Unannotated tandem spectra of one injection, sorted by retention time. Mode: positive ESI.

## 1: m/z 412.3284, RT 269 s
m/z: 95.0879,105.0704,107.0501,107.0860,109.1034,114.0903,121.1035,124.1116,126.1282,133.0652,135.1151,147.0817,147.1189,149.1340,150.1350,159.0804,161.1003,161.1337,162.1376,169.1025,173.0992,175.1119,187.1177,213.0828,213.1304,251.1805,255.2132,269.1920,270.1993,271.1896,273.2224,295.2035,331.2169,394.3101,395.3091,398.3383
I: 7,6,7,13,6,15,6,12,9,15,5,7,7,55,10,12,10,51,6,5,7,15,8,4,6,4,25,77,17,5,22,5,6,100,28,17

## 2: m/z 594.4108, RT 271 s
m/z: 84.0800,93.0739,94.0765,95.0846,105.0716,107.0862,108.0927,109.1031,110.1053,121.1042,130.0654,133.1022,135.1180,136.1167,137.0917,144.1044,145.1077,147.1176,149.1040,160.1226,164.0751,191.1879,201.1670,215.1802,246.1398,257.2356,259.1061,288.1438,304.1427,305.1420,306.1562,307.1547,578.3887
I: 20,10,6,7,8,36,9,12,6,6,7,10,12,10,6,35,7,16,5,8,5,8,10,6,9,5,7,9,42,13,100,7,5

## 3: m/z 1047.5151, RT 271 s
m/z: 109.0632,115.0396,116.0658,133.0468,134.0328,144.0706,145.0510,162.0228,163.0383,163.0603,183.1393,189.0883,264.1259,288.1115,292.1119,295.1000,296.1080,297.1932,297.2243,298.2329,315.2331,316.2349,325.1131,393.2762,411.2931,429.2972,430.3080,431.3158,477.2896,478.2867,573.3340,591.3557,592.3514
I: 3,5,4,4,3,3,10,4,4,4,3,3,3,6,3,7,4,3,5,3,25,8,4,3,21,100,30,4,4,3,4,24,9

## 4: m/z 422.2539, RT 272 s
m/z: 103.0480,108.0813,120.0832,123.0455,128.0516,130.0662,131.0697,133.1037,138.0935,147.0489,150.0932,150.9694,168.1031,177.0930,180.1030,181.1030,201.1659,205.1643,233.1678,255.2135,275.1757,293.1881,295.1501,296.1461
I: 2,7,2,1,2,100,14,2,2,2,6,1,38,1,34,4,1,1,2,1,2,5,4,1

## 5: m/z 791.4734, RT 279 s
m/z: 85.0274,91.0343,97.0330,115.0383,121.0670,127.0399,145.0520,163.0627,164.0718,167.0985,196.0969,259.0905,261.0977,275.2112,287.9977,295.1089,325.1114,391.8298,428.3500,429.3514,512.0363,540.0131,590.4044,591.4052,702.5862,711.9362,729.9319
I: 9,13,6,25,7,11,100,38,6,7,6,9,7,6,6,7,7,7,14,7,6,6,9,19,9,8,6

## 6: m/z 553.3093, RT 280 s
m/z: 123.0454,142.0306,170.1036,174.0434,182.0861,203.0563,215.1790,221.1508,247.1781,255.2067,259.0847,260.0869,275.2005,276.2030,297.1362,299.0661,303.0762,322.2675,331.0991,337.1346,357.2806,359.1286,391.2383,409.3403,415.1895,467.1790,483.2268,484.2188,551.3628
I: 14,14,14,14,14,26,19,18,20,25,57,25,15,18,16,15,14,15,25,16,100,14,26,15,21,17,34,16,16

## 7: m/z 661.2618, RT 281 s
m/z: 97.0227,121.0665,129.1107,227.1091,239.0908,255.1646,257.0136,281.1350,337.1571,341.1905,365.2329,416.3437,500.1340,531.2283,533.2051,556.1864,559.2199,560.2223,561.2216,582.0098,587.2189,588.2161,589.2163,602.0300,619.1462,619.2380,620.2415,621.2366,622.2383,657.9888
I: 2,6,3,3,3,2,2,2,3,4,3,3,2,4,3,4,21,12,7,3,12,5,3,6,2,100,49,20,6,5

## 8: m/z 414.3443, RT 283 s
m/z: 93.0705,107.0866,108.0887,109.1015,114.0941,121.1029,123.0826,124.1142,126.1273,133.0998,145.1003,147.1191,149.1339,159.1196,161.0951,161.1339,162.1389,171.1165,175.1134,185.1336,187.1505,199.1507,201.1643,213.1658,214.1732,215.1735,253.1995,254.1956,255.2113,271.2072,272.2108,273.2214,331.2253,396.3274,397.3294,398.3364
I: 3,3,3,3,10,4,3,7,9,2,4,6,8,6,4,84,11,3,3,4,3,3,5,8,2,2,9,4,9,100,12,11,3,70,16,11

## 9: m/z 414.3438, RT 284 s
m/z: 105.0723,107.0874,114.0922,119.0869,121.1017,123.0819,124.1127,126.1289,133.1029,135.1177,147.1183,149.0966,149.1339,151.1137,157.1029,159.1200,161.0998,161.1338,162.1370,163.1150,173.1332,175.1111,185.1339,197.1341,201.1658,213.1644,253.1969,254.1998,271.2068,272.2106,273.2155,396.3264,397.3265,398.3333
I: 2,4,8,2,2,4,9,12,2,2,4,2,9,2,2,5,5,95,13,4,3,2,2,3,3,9,16,3,100,18,3,86,24,3

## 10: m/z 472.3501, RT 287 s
m/z: 109.0668,109.1031,121.0626,121.1063,123.0823,131.0883,133.1009,147.1228,149.0987,151.1242,159.0877,161.1339,162.1364,163.1135,175.1151,189.1305,201.1655,213.1660,231.1720,253.1943,269.1884,271.1640,271.2058,272.2095,355.2598,383.2957,384.3031,385.3010,394.3141,395.3064,396.3022,412.3205,413.3220,454.2966,454.3275,472.3446
I: 3,3,4,3,3,10,3,3,18,3,3,33,5,6,3,3,4,3,3,4,3,5,100,19,3,19,7,3,17,5,4,74,28,4,8,19

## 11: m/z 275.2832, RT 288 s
m/z: 88.0756,102.0910,105.0689,106.0879,117.0712,137.0598,212.2391,213.1282,213.2371,213.9192,214.0842,230.2500,231.2497,256.2624,257.2647
I: 20,37,7,39,6,8,14,6,7,6,6,31,8,100,38

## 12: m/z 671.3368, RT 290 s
m/z: 135.1180,188.9827,203.0675,237.0614,257.1863,344.1489,344.6628,347.0984,365.1103,421.1365,425.1670,433.1718,509.2701,510.2764,511.2811,602.0132,602.0505
I: 7,5,7,5,5,23,5,13,13,10,5,6,100,27,5,6,5

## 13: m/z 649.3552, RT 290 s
m/z: 91.0415,93.0709,95.0487,95.0872,107.0859,109.1026,119.0854,121.1022,123.1202,125.0966,131.0883,133.1032,135.1187,136.1219,145.1025,147.1179,149.0994,149.1345,159.1189,161.1375,163.0642,173.1346,175.1481,187.1477,191.1476,205.1986,213.1604,215.1797,216.1853,233.1909,234.1935,251.2049,252.2063,307.2266,308.2255,325.2451
I: 8,11,8,8,6,10,12,25,7,7,13,22,43,7,8,22,8,23,20,6,13,11,8,8,7,17,6,84,12,100,16,21,5,26,13,15

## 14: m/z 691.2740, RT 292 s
m/z: 125.0686,191.0048,193.1212,286.2013,303.1938,351.2272,352.0927,381.1985,409.1642,410.1644,426.1382,461.1895,469.1971,471.1034,519.9920,540.0219,545.2477,573.1885,573.2364,574.2500,582.0151,599.2110,601.2290,602.0268,602.2325,618.1628,618.2373,622.0292,631.2372,632.2391,633.2333,660.2437,662.2385,676.2385,677.2424,679.2422
I: 7,6,6,6,12,8,6,9,100,23,6,8,6,7,7,6,8,11,8,6,7,8,15,15,11,7,10,6,8,15,13,13,9,20,12,6

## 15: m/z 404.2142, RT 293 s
m/z: 85.0286,91.0567,93.0675,103.0560,105.0717,106.0773,111.0472,117.9613,119.0867,121.0653,122.0655,123.0425,133.1058,133.9751,138.0257,147.0680,150.1001,166.0490,203.0191,221.0341,256.2241,286.1049,299.9076,304.8283,339.2166
I: 11,5,7,6,100,7,4,4,5,58,8,5,6,6,4,5,4,4,4,4,4,4,4,5,4

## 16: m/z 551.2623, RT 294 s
m/z: 81.0345,91.0556,105.0727,107.0846,109.0292,109.1028,111.0457,111.0793,121.1014,123.1207,131.0902,135.1149,145.1017,147.1226,149.1342,150.1366,153.1346,159.1204,161.1312,163.1533,173.1340,177.1308,187.1526,189.1618,191.0027,193.0851,205.1958,209.1214,215.1341,215.1835,216.1842,233.1915,234.1957,307.2256,325.2350,326.2454
I: 5,4,5,10,5,7,3,4,4,6,8,21,11,16,13,5,4,10,6,5,14,8,7,8,8,4,24,5,4,69,13,100,23,12,22,4

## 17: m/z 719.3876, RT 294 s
m/z: 85.0319,107.0901,136.0786,155.0677,181.1211,333.2048,334.2008,334.2229,409.1624,410.1661,467.2183,590.2006,717.3644
I: 7,6,6,8,6,34,6,7,100,29,6,8,6

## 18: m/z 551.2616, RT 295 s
m/z: 95.0840,105.0653,107.0900,109.0290,109.1021,121.1021,123.1200,127.0415,131.0892,133.1052,135.1188,136.1242,137.1338,145.1054,146.1037,147.1183,149.1341,159.1203,160.1198,161.1288,173.1325,177.1295,187.1485,189.1659,190.9962,205.1975,215.1809,216.1851,231.1799,233.1909,234.1938,307.2300,325.2364,326.2451,509.3275,549.3631
I: 5,6,4,5,13,10,5,11,8,7,46,4,6,10,3,13,20,21,4,4,17,5,7,4,4,16,96,14,3,100,14,13,21,6,3,4

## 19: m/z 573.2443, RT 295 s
m/z: 189.1014,212.9780,223.0925,230.9913,249.0058,283.0638,295.1596,331.1577,347.2213,348.2211,448.1367,540.0091,571.3370
I: 4,6,6,6,15,7,5,5,100,23,25,5,5

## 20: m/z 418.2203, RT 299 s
m/z: 105.0720,117.0602,119.0901,121.1080,130.0661,138.0607,149.0979,152.0685,159.1171,161.1317,185.0674,185.1292,202.1656,229.1353,230.1419,263.0858,271.1499,273.1608,285.1282,285.2125,289.1552,290.1587,295.1383,301.1543,302.1577,398.3517,415.3458
I: 5,6,8,5,100,5,6,6,6,12,6,5,5,38,7,8,8,6,9,5,49,15,5,30,8,5,10

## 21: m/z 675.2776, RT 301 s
m/z: 147.1193,171.0222,214.1813,257.1280,283.1074,307.1957,353.1008,529.1982,545.2352,556.2002,573.1899,573.2415,574.2172,574.2460,575.2423,576.2424,601.2274,602.0101,602.2396,603.2457,633.2584,634.2588,635.1391,635.1902,635.2576,636.2526,672.3260,673.3452
I: 4,3,4,4,4,3,3,4,5,4,4,20,7,9,7,4,11,5,8,4,100,46,3,4,25,8,7,8

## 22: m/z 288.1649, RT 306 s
m/z: 117.0738,123.1117,135.0459,136.0477,138.0908,171.1218
I: 6,6,100,16,22,6

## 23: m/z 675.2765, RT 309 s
m/z: 445.1910,485.1772,496.1778,497.1857,498.1837,513.1816,531.1953,555.1895,556.1891,557.1979,558.1892,573.2000,574.2030,575.2040,588.2285,601.2299,602.2422,616.2414,617.2266,618.2275,643.2462,644.2471,645.2402,646.2481,647.2244,657.2589,658.2590,660.2457,661.2495,662.2480,663.2498,675.2672
I: 1,1,1,1,1,1,1,5,2,2,1,2,1,1,1,1,1,1,2,1,4,4,3,2,1,2,1,16,6,4,1,100

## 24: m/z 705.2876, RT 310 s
m/z: 297.0773,298.0987,334.2094,385.1429,400.1289,443.1057,515.1575,573.1912,586.1639,615.2494,628.2567,631.2339,687.2716,690.2653
I: 61,62,59,63,76,76,75,69,91,59,60,62,85,100

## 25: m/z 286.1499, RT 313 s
m/z: 103.0572,107.0908,112.0772,115.0570,116.0619,135.0457,136.0446,143.0503,144.0553,151.0984,159.0463,171.0449,172.0430,173.0632,174.0632,201.0555,202.0612,203.0589,218.1186
I: 1,1,2,22,2,24,2,18,3,2,7,15,2,11,2,100,11,2,1

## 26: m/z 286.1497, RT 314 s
m/z: 112.0792,115.0557,116.0590,117.0702,135.0456,136.0504,143.0507,144.0535,145.0642,151.1002,159.0457,171.0460,172.0496,173.0620,174.0632,201.0565,202.0600,203.0643
I: 1,25,3,1,27,2,22,3,1,2,5,21,3,9,2,100,12,1

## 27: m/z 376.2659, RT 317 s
m/z: 125.0731,126.0565,191.1196,192.1015,192.1213,208.1465,209.1301,210.1299,211.1389,218.1302,219.1127,220.1167,260.1562,274.1956,275.1758,276.1820,292.2034,293.1890,294.1909,295.2030,302.1870,303.1885,304.1923,305.3010,343.2200,358.2474,359.2464
I: 9,8,5,2,2,17,81,10,2,22,9,2,3,3,35,6,95,54,6,2,100,20,2,2,4,6,2

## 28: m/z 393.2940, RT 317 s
m/z: 209.1292,210.1281,218.1276,219.1151,274.1944,275.1761,276.1796,292.2021,293.1897,294.1872,302.1867,303.1916,343.2225,358.2464,376.2592,377.2610,378.2678
I: 7,2,4,1,2,4,1,16,8,2,18,3,1,3,100,25,4

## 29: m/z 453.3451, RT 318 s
m/z: 105.0711,107.0857,109.1015,119.0871,121.1035,123.1190,131.0865,133.1017,135.1193,145.1028,149.1350,159.1190,161.1362,163.1485,173.1338,175.1493,177.1657,187.1503,189.1639,190.1694,199.1476,201.1660,202.1682,203.1832,213.1640,215.1813,216.1860,217.1590,217.1941,219.1768,241.1950,243.2145,255.2134,267.2135,407.3344,408.3343
I: 12,16,10,20,14,7,9,20,14,21,11,34,19,12,27,18,10,32,49,9,10,100,13,10,29,39,7,8,7,47,10,11,15,8,31,9

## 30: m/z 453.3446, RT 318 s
m/z: 95.0864,105.0723,107.0879,109.1039,119.0870,121.1030,133.1022,135.1168,143.0866,145.1016,147.1183,159.1192,161.1353,173.1345,175.1502,177.1659,187.1483,188.1514,189.1656,190.1695,191.1796,199.1503,201.1648,202.1699,203.1812,213.1661,215.1824,217.1938,219.1754,220.1797,235.1734,241.1970,243.2126,255.2109,407.3336,408.3344
I: 10,15,16,13,30,24,37,22,10,21,15,39,12,38,21,19,45,15,82,15,13,16,100,18,16,37,30,14,47,10,10,15,9,10,16,10

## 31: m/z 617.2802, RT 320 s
m/z: 81.0723,93.0721,107.0857,109.1034,125.0963,131.0834,133.1064,145.1043,147.1208,191.1473,201.1686,203.0540,261.2264,265.0137,283.0203,284.0218,285.0250,286.1441,317.0129,331.9476,333.1686,333.2056,335.2180,335.2585,336.2645,351.9591,353.9583,357.0415,393.9760,415.9847,455.9919,457.9852,475.9832,477.9967,540.0090,558.0142
I: 2,2,3,3,2,2,2,2,2,2,2,6,3,6,100,8,3,2,2,2,2,9,8,44,9,2,2,2,4,2,4,2,4,5,17,5

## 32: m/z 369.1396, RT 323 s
m/z: 89.0407,117.0358,121.0437,122.0393,134.0395,135.0458,137.0398,137.0612,145.0312,146.0356,149.0603,151.0768,161.0631,162.0657,163.0320,165.0726,175.0783,177.0566,178.0585,179.0626,193.0689,203.0721,204.0446,210.0873,213.0608,219.0659,221.0596,225.0943,242.0896,247.9373,253.0890,254.0950,259.0991,270.0894,285.1135,286.1144
I: 3,15,2,3,2,3,2,10,62,11,7,5,15,2,2,3,2,100,10,3,3,4,2,2,3,6,6,11,2,3,28,8,2,3,18,3

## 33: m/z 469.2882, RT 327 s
m/z: 91.0558,93.0707,95.0866,97.0281,101.0231,103.0419,105.0697,107.0845,115.0384,119.0865,121.1017,123.1173,127.0418,129.0723,131.0883,133.1009,135.0826,135.1186,145.0536,145.1024,147.1197,149.0988,149.1340,159.1174,161.1369,163.1107,173.1338,183.0692,187.1461,215.1820,216.1854,233.1934,307.2262,308.2329,335.2224,435.2475
I: 11,13,20,31,17,8,13,14,8,25,60,9,24,10,25,15,9,28,17,26,15,9,20,17,11,8,12,11,9,23,9,26,100,17,10,11

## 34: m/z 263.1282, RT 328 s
m/z: 91.0584,93.0723,95.0875,97.0287,98.9767,105.0751,107.0908,110.9751,112.9931,115.9872,116.9912,131.0020,131.0915,132.0069,134.9978,142.9994,149.0123,152.9885,153.0059,157.0878,159.0007,161.0182,167.0239,170.9971,172.0222,177.0112,181.0018,189.0034,191.0239,197.0152,200.0350,203.0253,207.0194,219.0184,225.0241,233.0335
I: 8,9,6,23,31,8,5,9,6,6,10,100,5,5,6,6,87,14,12,4,10,6,61,7,5,10,5,6,20,9,5,9,11,8,5,8

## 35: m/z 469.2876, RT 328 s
m/z: 79.0560,85.0288,91.0418,91.0544,93.0716,95.0874,97.0299,99.0440,101.0245,105.0718,107.0875,109.0281,109.1024,115.0404,117.0720,119.0865,121.1035,123.0794,123.1190,127.0405,131.0873,133.1027,135.1173,145.0500,145.1030,147.1187,149.1334,159.1194,171.1189,173.1331,215.1800,233.1917,307.2269,308.2300,335.2184,469.2834
I: 6,15,16,20,30,25,48,8,15,35,27,10,22,8,7,24,68,8,8,32,27,35,33,9,30,16,20,22,8,21,32,21,100,17,8,8

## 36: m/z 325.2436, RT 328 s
m/z: 79.0571,81.0710,91.0552,93.0705,94.0762,95.0864,105.0708,107.0858,109.1032,117.0714,119.0871,121.1027,122.1074,123.1174,131.0861,132.0886,133.1019,134.1062,135.1175,136.1223,145.1026,147.1183,149.0964,149.1326,159.1181,161.1344,163.1129,173.1343,174.1365,187.1489,189.1651,205.1605,215.1815,233.1911,251.1987,307.2258
I: 16,11,52,70,10,51,73,97,50,37,42,73,13,28,100,12,58,11,95,11,71,40,13,48,65,14,12,75,19,20,12,14,79,35,16,9

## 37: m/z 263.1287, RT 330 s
m/z: 82.9824,91.0563,95.0850,97.0302,98.9772,107.0814,112.9911,116.9883,118.0312,119.0187,125.0183,127.0415,131.0027,132.0047,145.0689,149.0127,152.9813,161.0103,165.0093,167.0246,168.0253,170.9952,173.0157,177.0094,178.9928,189.0111,190.0387,191.0263,195.0162,197.0113,203.0233,205.0361,219.0144,225.0251,227.0275,233.0351
I: 5,11,4,24,33,5,19,7,5,7,5,6,86,4,4,100,6,10,11,74,7,9,7,13,4,5,9,10,9,6,5,4,6,4,7,4

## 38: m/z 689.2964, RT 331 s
m/z: 123.0460,484.1697,497.1860,498.1912,499.1974,512.2073,513.2000,540.0110,544.1885,556.1891,557.1958,558.1986,574.2089,575.1979,589.2021,600.2448,602.0245,629.2093,629.2513,630.2321,631.2372,632.2234,643.2380,644.2365,645.2481,657.1448,657.2556,658.2629,659.2656,660.2602,661.2648,671.2725,672.2744,673.2785,674.2737,675.2693
I: 3,3,12,8,3,4,3,3,3,13,18,7,4,3,3,3,5,3,4,9,10,4,7,7,4,3,53,100,70,28,5,75,34,17,6,6

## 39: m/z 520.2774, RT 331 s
m/z: 79.0571,95.0854,105.0696,107.0875,119.0890,121.1038,135.1151,173.0237,175.1525,184.0716,199.1459,201.0108,223.1427,261.1917,261.2214,335.1742,335.2596,336.2630,337.2617,348.2538,351.1904,473.2913,503.2534,517.3764
I: 4,5,11,14,4,8,6,5,5,6,4,4,4,4,7,8,100,18,3,5,5,10,5,4

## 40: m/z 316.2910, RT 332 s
m/z: 81.0704,83.0421,95.0862,105.0694,106.0754,107.0748,108.0793,109.0664,109.1014,112.0760,119.0897,120.0828,121.1028,135.1153,136.1192,147.0829,154.1218,187.1239,233.2242,236.2412,238.2535,245.2251,250.2565,252.2339,252.2606,254.2540,260.2242,262.2526,263.2373,263.2591,268.2750,280.2647,281.2611,298.2760,299.2815,316.2876
I: 10,6,35,17,7,6,5,5,13,8,20,9,15,9,5,6,7,10,9,11,6,10,26,7,9,8,7,36,7,9,6,100,17,33,10,12

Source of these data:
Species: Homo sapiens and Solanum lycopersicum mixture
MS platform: maXis
Serum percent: 0
Material: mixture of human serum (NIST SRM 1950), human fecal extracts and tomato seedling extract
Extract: 70/30 methanol/water, SPE Oasis HLB
Dataset: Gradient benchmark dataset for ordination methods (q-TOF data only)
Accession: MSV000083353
